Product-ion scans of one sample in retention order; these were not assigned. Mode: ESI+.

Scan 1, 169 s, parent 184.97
MZ: 133.98; 115.97; 124.97; 142.98; 97.96; 62.55; 79.54; 163.96; 164.97; 116.93; 134.48; 88.95; 97.99; 98.96; 140.98; 99.97; 106.96; 152.95; 119.56; 156.97; 93.07; 70.91; 128.45; 52.76; 133.89; 170.96; 135.90; 140.96; 84.46; 120.94; 176.96; 134.94; 181.19; 139.95; 174.97; 151.34
Height: 1000; 620; 457; 444; 389; 252; 235; 235; 235; 214; 209; 205; 205; 201; 201; 197; 197; 188; 184; 179; 175; 171; 171; 167; 167; 167; 162; 158; 154; 150; 150; 145; 145; 128; 124; 115

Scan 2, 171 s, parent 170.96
MZ: 134.95; 127.05; 97.95; 116.93; 133.98; 68.79; 90.98; 152.96; 138.96; 170.96; 137.11
Height: 1000; 526; 505; 454; 454; 443; 402; 381; 340; 320; 309

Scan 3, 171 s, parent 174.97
MZ: 138.95; 174.97; 120.95; 156.96; 133.98; 97.96; 125.98; 163.96; 172.97; 164.97; 83.50; 117.97; 48.71; 142.98; 61.42; 136.94; 57.85; 68.11; 71.23; 124.97; 139.96; 88.95; 115.97; 118.93; 122.95; 125.86; 135.97; 140.95; 152.95; 158.11; 116.97; 134.94; 106.97; 116.93; 158.97; 120.02
Height: 1000; 739; 553; 479; 377; 276; 269; 237; 234; 230; 226; 222; 218; 214; 210; 202; 198; 198; 198; 198; 198; 191; 191; 187; 175; 171; 171; 171; 171; 171; 167; 163; 156; 156; 156; 152

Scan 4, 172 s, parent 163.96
MZ: 124.98; 97.96; 163.96; 98.46; 133.99; 142.99; 45.50; 88.97; 125.98; 154.91; 133.98; 134.93; 146.97; 119.02; 70.67; 154.95; 116.94; 106.96; 115.97; 145.95; 120.93; 109.65; 84.08; 48.58; 134.43
Height: 1000; 321; 278; 258; 254; 254; 234; 234; 220; 220; 215; 211; 206; 201; 196; 191; 187; 182; 182; 177; 153; 86; 81; 53; 48

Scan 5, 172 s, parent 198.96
MZ: 174.97; 138.95; 158.97; 176.98; 156.96; 182.94; 116.94; 139.93; 45.19; 119.02; 140.95; 70.20; 113.42; 140.96; 170.96; 134.94; 137.91; 139.95; 145.28; 48.02; 152.96; 154.04; 164.93; 55.76; 107.05; 120.95; 113.38; 142.05; 46.33; 122.96; 127.73; 56.54; 118.93; 175.98; 175.99; 145.56
Height: 1000; 923; 917; 613; 583; 363; 351; 333; 310; 298; 298; 286; 286; 286; 280; 268; 268; 262; 262; 256; 250; 238; 238; 232; 232; 226; 220; 220; 214; 214; 196; 190; 185; 185; 185; 179

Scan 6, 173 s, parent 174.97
MZ: 156.96; 138.95; 174.97; 124.97; 120.95; 136.47; 106.96; 134.48; 141.96; 115.97; 170.97; 172.97; 133.98; 139.72; 157.29; 123.54; 164.98; 134.94; 132.80; 59.95; 155.98; 122.95; 148.94; 152.95; 98.45; 99.95; 117.93; 58.96; 81.45; 140.96; 145.95; 161.13; 171.21; 142.26; 173.46; 139.95
Height: 1000; 937; 933; 441; 349; 277; 260; 248; 248; 240; 227; 223; 219; 219; 219; 214; 214; 210; 193; 189; 189; 185; 185; 181; 177; 172; 172; 168; 168; 168; 168; 168; 168; 160; 160; 156

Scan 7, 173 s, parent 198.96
MZ: 174.97; 156.96; 158.97; 140.96; 176.98; 164.96; 175.68; 175.97; 132.91; 150.95; 159.97; 80.61; 123.33; 122.96; 131.97; 176.89; 105.00; 162.94; 157.97; 69.73; 138.95; 66.25; 100.99; 136.28; 120.96; 168.96; 175.88; 139.77; 95.52; 142.98; 47.27; 83.56; 196.94; 178.04; 116.98; 176.46
Height: 1000; 725; 611; 587; 479; 353; 341; 323; 317; 305; 293; 275; 270; 263; 258; 251; 245; 245; 240; 228; 228; 222; 222; 222; 216; 216; 210; 204; 192; 192; 186; 186; 186; 180; 168; 168

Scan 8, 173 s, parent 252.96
MZ: 198.93; 234.95; 216.94; 180.92; 208.93; 252.96; 200.93; 168.93; 112.91; 138.98; 234.48; 166.90; 185.93; 194.92; 104.37; 121.31; 201.93; 150.91; 195.92; 212.91; 69.22; 113.58; 159.92; 51.75; 217.94; 163.57; 140.88; 236.95; 123.78; 250.97; 165.95; 176.93; 208.43; 108.65; 136.95; 199.02
Height: 1000; 844; 797; 464; 430; 350; 308; 295; 270; 270; 240; 236; 236; 224; 219; 215; 215; 211; 211; 211; 207; 207; 203; 198; 194; 186; 181; 181; 177; 177; 173; 173; 173; 169; 169; 169

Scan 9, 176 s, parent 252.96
MZ: 234.95; 216.94; 198.93; 180.92; 209.92; 236.95; 252.96; 229.91; 230.93; 128.35; 214.92; 70.61; 116.93; 154.41; 45.99; 128.53; 163.17; 200.92; 200.94; 218.05; 236.90; 60.94; 100.63; 235.95; 174.98; 49.43; 88.87; 113.97; 176.93; 50.92; 140.36; 181.92; 168.15; 156.98; 183.90; 62.74
Height: 1000; 996; 617; 478; 474; 404; 296; 252; 244; 239; 222; 213; 213; 213; 209; 209; 209; 209; 209; 209; 204; 196; 196; 196; 191; 187; 187; 187; 187; 183; 183; 183; 174; 165; 165; 161

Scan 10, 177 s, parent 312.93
MZ: 294.92; 276.90; 258.90; 240.88; 254.87; 229.90; 271.42; 239.89; 278.91; 279.86; 282.92; 228.85; 242.90; 277.91; 294.41; 312.92; 306.87; 245.91; 204.91; 260.89; 296.93; 297.91; 214.93; 65.72; 261.90; 296.90; 223.99; 246.89; 277.97; 101.59; 215.11; 250.92; 273.89; 274.88; 93.50; 247.91
Height: 1000; 891; 600; 442; 370; 352; 345; 333; 333; 333; 321; 309; 279; 273; 273; 273; 267; 255; 242; 242; 242; 242; 230; 218; 218; 218; 206; 194; 188; 182; 182; 182; 182; 170; 164; 158

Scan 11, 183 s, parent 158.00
MZ: 133.98; 88.95; 115.97; 97.96; 134.94; 126.97; 143.49; 107.47; 106.96; 133.79; 116.97; 122.94; 98.45; 134.47; 136.96; 120.94; 124.97; 142.98; 108.96; 158.05; 138.95; 155.97; 99.20; 152.95; 99.38; 116.05; 123.00
Height: 1000; 636; 597; 578; 520; 422; 396; 390; 357; 351; 331; 325; 299; 299; 299; 292; 292; 286; 279; 266; 227; 208; 182; 182; 110; 110; 52

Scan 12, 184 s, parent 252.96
MZ: 234.95; 198.93; 252.96; 216.94; 236.94; 235.95; 201.95; 194.91; 185.92; 83.52; 155.92; 217.93; 180.92; 114.93; 137.97; 72.48; 198.89; 71.27; 89.67; 178.93; 130.03; 174.99; 132.99; 175.71; 191.00; 87.17; 139.78; 212.91; 185.94; 218.92; 200.93; 200.91; 252.91; 214.94; 234.83; 133.91
Height: 1000; 818; 725; 546; 419; 280; 254; 237; 233; 216; 216; 216; 208; 203; 199; 191; 191; 186; 182; 182; 178; 174; 169; 169; 169; 165; 165; 165; 161; 161; 157; 153; 153; 148; 148; 136

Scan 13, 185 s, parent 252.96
MZ: 234.95; 198.93; 216.94; 252.95; 192.96; 236.94; 134.10; 185.92; 200.93; 180.92; 191.33; 112.09; 49.04; 112.92; 147.97; 86.95; 156.98; 235.94; 177.92; 199.23; 201.75; 240.43; 199.92; 227.05; 167.92; 188.27; 201.39; 169.41; 198.97; 160.62; 165.89; 187.93; 208.93; 210.93; 217.95; 108.11
Height: 1000; 706; 499; 279; 217; 192; 189; 158; 158; 155; 155; 152; 146; 142; 142; 139; 139; 139; 136; 136; 136; 136; 133; 133; 130; 130; 130; 127; 127; 121; 121; 121; 121; 121; 121; 115

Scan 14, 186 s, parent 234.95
MZ: 234.95; 216.94; 208.93; 194.94; 198.93; 218.93; 138.97; 172.98; 122.95; 143.95; 216.97; 91.51; 193.96; 209.94; 104.95; 120.97; 174.99; 177.91; 168.93; 172.93; 180.92; 199.92; 204.97; 50.46; 176.82; 231.44; 46.85; 105.96; 121.10; 176.73; 186.68; 204.95; 187.92; 104.97; 182.92; 118.07
Height: 1000; 704; 520; 480; 480; 425; 419; 408; 330; 324; 318; 313; 291; 291; 285; 285; 285; 279; 268; 268; 262; 262; 262; 257; 257; 257; 251; 246; 246; 235; 235; 229; 224; 218; 218; 212

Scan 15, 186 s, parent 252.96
MZ: 198.92; 234.95; 216.94; 218.94; 182.91; 180.92; 243.43; 205.04; 214.12; 227.44; 158.92; 200.92; 236.01; 148.91; 209.45; 170.93; 230.94; 163.97; 120.95; 199.93; 174.98; 176.86; 184.41; 241.06; 62.12; 130.00; 168.92; 195.91; 98.18; 209.93; 212.73; 59.83; 194.90; 238.41; 181.92; 48.71
Height: 1000; 451; 413; 269; 232; 208; 197; 165; 165; 165; 152; 152; 152; 144; 141; 136; 133; 131; 128; 128; 125; 125; 125; 125; 117; 117; 117; 117; 115; 115; 112; 109; 109; 109; 107; 104

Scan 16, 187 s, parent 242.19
MZ: 197.16; 193.95; 57.79; 97.99; 189.90; 113.23; 215.45; 198.00; 238.87; 167.89; 215.43; 99.52; 119.55; 152.15; 159.09; 192.04; 136.07; 170.93; 236.90; 156.99; 170.10; 169.17; 101.35; 138.96; 141.10; 164.00; 182.40
Height: 1000; 733; 633; 567; 567; 533; 533; 511; 500; 489; 489; 478; 456; 456; 444; 444; 367; 367; 355; 344; 344; 333; 322; 300; 256; 222; 156

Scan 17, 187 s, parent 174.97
MZ: 174.97; 156.96; 138.95; 158.98; 125.98; 140.97; 97.95; 63.12; 93.04; 139.95; 143.49; 122.95; 119.42; 168.92; 93.91; 120.95; 163.96; 63.59; 127.00; 60.06; 79.05; 115.97; 60.97; 113.34; 164.97; 171.12; 157.97; 69.40; 133.97; 142.98; 70.42; 136.94; 53.30; 134.94; 152.80; 134.26
Height: 1000; 825; 787; 341; 308; 294; 289; 265; 265; 256; 256; 251; 242; 242; 232; 232; 232; 228; 228; 223; 223; 223; 218; 218; 218; 213; 208; 204; 204; 199; 194; 194; 185; 185; 185; 175

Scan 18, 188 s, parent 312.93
MZ: 294.92; 276.91; 258.90; 233.86; 251.91; 198.94; 225.39; 254.88; 267.18; 274.93; 58.36; 239.90; 96.92; 268.91; 163.98; 202.87; 225.87; 312.92; 289.91; 120.08; 296.91; 230.93; 277.90; 224.92; 264.91; 156.08; 253.91; 278.91; 252.90; 259.91; 278.95; 294.88; 273.88; 286.90; 140.91; 214.93
Height: 1000; 656; 634; 361; 301; 284; 284; 284; 284; 279; 273; 273; 262; 257; 251; 246; 240; 240; 235; 229; 229; 224; 224; 213; 213; 208; 208; 202; 197; 197; 197; 191; 186; 186; 180; 175

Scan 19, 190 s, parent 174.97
MZ: 138.95; 156.96; 174.97; 140.95; 99.54; 122.97; 124.97; 115.97; 78.97; 118.93; 64.56; 77.81; 103.05; 116.94; 147.46; 80.24; 105.70; 116.96; 132.85; 157.97; 108.46; 146.95; 108.60; 120.95; 133.98; 158.97; 97.96; 122.95; 142.98; 59.01; 130.95; 132.08; 140.78; 175.03; 120.93; 139.95
Height: 1000; 585; 439; 354; 268; 260; 248; 228; 224; 219; 215; 215; 215; 211; 211; 207; 207; 207; 203; 199; 195; 195; 191; 187; 187; 187; 183; 183; 183; 179; 179; 175; 175; 171; 167; 167

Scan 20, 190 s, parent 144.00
MZ: 133.98; 125.00; 138.95; 124.98; 106.97; 130.17; 104.01; 134.95; 125.88; 68.60
Height: 1000; 734; 638; 521; 500; 468; 426; 426; 149; 128

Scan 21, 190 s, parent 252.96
MZ: 234.95; 180.92; 216.94; 198.93; 218.94; 120.85; 107.81; 170.97; 186.95; 199.92; 115.05; 212.93; 249.94; 220.84; 236.93; 238.92; 200.93; 211.33; 221.92; 149.67; 185.92; 191.94; 204.95; 218.92; 210.92; 232.96; 252.96; 48.15; 163.83; 225.08; 251.30; 209.93; 236.96; 154.09; 237.50; 237.87
Height: 1000; 485; 472; 413; 390; 223; 193; 167; 167; 161; 157; 157; 157; 154; 154; 154; 148; 148; 148; 144; 144; 141; 141; 141; 138; 138; 138; 131; 131; 131; 131; 128; 128; 125; 125; 125

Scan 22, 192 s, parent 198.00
MZ: 122.95; 138.95; 174.97; 156.96; 134.94; 120.94; 105.06; 141.96; 171.98; 102.51; 92.11; 145.95; 116.93; 52.09; 52.51; 71.72; 182.94; 111.06; 140.96; 166.97; 82.25; 191.94; 179.97; 105.66; 162.94; 176.98; 98.59; 139.95; 116.68; 158.97; 116.97; 152.95; 74.14; 170.96; 84.94; 169.07
Height: 1000; 743; 667; 507; 500; 417; 382; 368; 368; 361; 340; 333; 326; 319; 319; 319; 319; 312; 312; 312; 292; 285; 278; 264; 264; 264; 250; 250; 236; 236; 229; 229; 222; 215; 201; 201

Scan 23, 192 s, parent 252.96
MZ: 198.93; 216.94; 234.95; 252.97; 198.96; 208.91; 180.92; 182.94; 111.94; 208.94; 112.09; 190.93; 197.50; 197.55; 176.90; 236.95; 84.98; 141.19; 107.98; 218.93; 164.47; 208.93; 235.95; 101.57; 193.90; 221.87; 116.44; 137.15; 213.93; 116.98; 234.70; 189.41; 232.96; 60.83; 230.93; 65.43
Height: 1000; 834; 502; 424; 265; 254; 240; 223; 216; 212; 198; 194; 194; 194; 180; 180; 177; 173; 170; 170; 166; 166; 166; 163; 159; 159; 156; 156; 156; 152; 145; 141; 141; 138; 138; 134

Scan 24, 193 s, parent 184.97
MZ: 124.97; 133.98; 142.98; 116.97; 138.97; 120.98; 106.96; 172.96; 107.46; 46.68; 97.96; 143.95; 136.95; 88.95; 134.97; 166.96; 101.95; 115.97; 174.98; 63.24; 71.86; 122.97; 180.91; 120.96; 145.94; 47.35; 134.95; 158.97; 97.99; 156.97; 91.87; 101.94; 107.04; 139.96; 166.93; 85.70
Height: 1000; 704; 673; 642; 494; 420; 407; 401; 389; 370; 370; 346; 340; 333; 333; 327; 302; 302; 302; 296; 290; 290; 290; 284; 271; 265; 265; 265; 259; 253; 247; 235; 216; 216; 216; 210

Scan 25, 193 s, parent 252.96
MZ: 234.95; 198.93; 216.94; 252.95; 235.96; 237.96; 200.93; 208.94; 185.93; 193.46; 166.41; 235.93; 236.97; 138.96; 211.90; 185.78; 168.93; 70.99; 180.92; 218.95; 165.91; 191.94; 120.95; 71.07; 113.96; 196.90; 151.44; 176.54; 183.91; 144.73; 232.93; 140.95; 143.99; 199.93; 71.50; 190.59
Height: 1000; 898; 662; 609; 314; 300; 285; 280; 261; 251; 242; 242; 237; 232; 232; 227; 222; 217; 217; 217; 213; 213; 208; 203; 203; 203; 198; 198; 198; 193; 193; 188; 188; 188; 179; 179

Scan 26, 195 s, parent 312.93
MZ: 276.90; 88.37; 192.90; 227.05; 168.98; 284.11; 232.90; 258.90; 131.07; 140.92; 103.81; 291.39; 277.92; 236.86; 268.91; 262.52; 265.11; 246.89; 294.92; 240.89; 227.88; 55.96; 216.92; 209.87; 271.88; 263.90; 139.04; 178.93; 291.90; 107.33; 160.91; 310.96; 255.88; 243.89; 254.87; 278.90
Height: 1000; 478; 471; 434; 427; 427; 412; 404; 390; 390; 382; 360; 353; 338; 338; 331; 331; 323; 323; 309; 302; 294; 294; 287; 279; 272; 265; 257; 250; 243; 243; 243; 228; 213; 206; 184

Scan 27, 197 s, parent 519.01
MZ: 395.48; 72.12; 334.71; 406.33; 321.89; 420.84; 195.10; 454.00; 223.90; 335.86; 317.68; 427.85; 366.90; 372.85; 504.21; 209.94; 339.47; 392.84; 226.11; 452.74; 444.80; 498.29; 318.85; 463.82; 492.80; 322.84; 428.73; 421.77; 438.80; 395.32; 317.39
Height: 1000; 529; 455; 455; 405; 380; 372; 372; 364; 355; 339; 331; 314; 289; 289; 281; 273; 273; 264; 264; 231; 231; 215; 215; 207; 174; 174; 165; 124; 66; 41

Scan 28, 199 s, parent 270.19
MZ: 183.15; 166.12; 138.12; 173.92; 210.88; 170.92; 207.38; 216.94; 224.17; 167.46; 176.96; 56.98; 181.92; 211.15; 48.29; 174.99; 63.85; 98.06; 139.13; 115.09; 140.08; 155.12; 204.89; 208.93; 210.92; 212.15; 239.93; 46.12; 107.06; 156.97; 226.93; 134.23; 204.41; 169.88; 109.08; 122.08
Height: 1000; 344; 316; 293; 274; 260; 256; 251; 246; 242; 242; 233; 233; 228; 223; 223; 219; 219; 219; 214; 214; 214; 214; 214; 205; 195; 195; 191; 186; 186; 186; 177; 177; 172; 167; 167

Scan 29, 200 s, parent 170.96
MZ: 134.94; 116.93; 152.96; 152.98; 88.95; 127.00; 117.93; 170.96; 148.01; 118.92; 51.69; 133.98; 135.10; 112.03; 154.96; 64.28
Height: 1000; 445; 439; 360; 317; 311; 287; 250; 238; 232; 219; 146; 134; 104; 73; 55

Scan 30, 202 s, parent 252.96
MZ: 234.95; 216.94; 198.93; 200.93; 235.95; 185.90; 200.94; 198.55; 204.42; 196.91; 216.07; 61.33; 119.26; 144.45; 50.96; 80.93; 212.93; 138.98; 182.92; 142.04; 141.93; 126.59; 185.93; 168.92; 252.96; 253.00; 62.59; 165.90; 57.46; 59.80; 177.96; 199.93; 134.55; 155.08; 154.98; 180.92
Height: 1000; 894; 762; 418; 407; 339; 328; 317; 307; 296; 296; 291; 291; 286; 281; 281; 275; 270; 270; 254; 249; 243; 243; 238; 238; 238; 233; 233; 228; 228; 228; 228; 222; 217; 212; 212

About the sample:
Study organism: Actinomyces
Mass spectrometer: maXis
Title: ICBG Stuffs Upload
Accession: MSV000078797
